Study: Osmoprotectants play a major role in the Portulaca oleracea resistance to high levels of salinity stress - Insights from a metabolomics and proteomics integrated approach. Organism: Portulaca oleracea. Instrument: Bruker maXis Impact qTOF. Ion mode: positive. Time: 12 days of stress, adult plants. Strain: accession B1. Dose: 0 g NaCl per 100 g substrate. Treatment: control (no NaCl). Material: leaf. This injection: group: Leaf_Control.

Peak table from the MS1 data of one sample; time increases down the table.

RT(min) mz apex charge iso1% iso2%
14.63 183.0 1.4e3 - - -
14.64 296.3 2.2e3 - - -
14.64 245.9 2.9e3 - - -
14.65 79.0 1.6e3 - - -
14.65 330.1 1.1e3 - - -
14.66 286.9 1.8e3 - - -
14.66 117.5 1.7e3 - - -
14.66 215.9 1.8e3 - - -
14.67 139.0 2.0e3 - - -
14.67 394.1 1.4e3 - - -
14.67 109.0 1.8e3 - - -
14.67 226.2 1.2e3 - - -
14.68 97.5 2.0e3 - - -
14.69 100.0 1.5e3 - - -
14.70 146.0 1.2e3 - - -
14.72 235.2 2.5e3 - - -
14.72 100.1 1.7e3 - - -
14.73 97.5 1.5e3 - - -
14.74 99.0 2.0e3 - - -
14.74 284.3 2.9e3 - - -
14.74 139.0 1.3e3 - - -
14.75 134.0 1.6e3 - - -
14.77 457.3 2.1e3 - - -
14.77 146.0 1.3e3 - - -
14.77 316.3 2.6e3 - - -
14.78 262.9 1.4e3 - - -
14.79 185.0 1.8e3 - - -
14.79 134.0 1.4e3 - - -
14.79 614.4 1.3e3 - - -
14.81 117.5 1.3e3 - - -
14.82 281.2 1.8e3 - - -
14.82 309.1 1.4e3 - - -
14.82 312.4 1.8e3 - - -
14.82 141.1 1.7e3 - - -
14.83 109.0 1.4e3 - - -
14.83 201.0 2.4e3 - - -
14.84 395.2 2.2e3 - - -
14.84 100.0 1.5e3 - - -
14.85 323.1 1.5e3 - - -
14.86 183.0 1.8e3 - - -
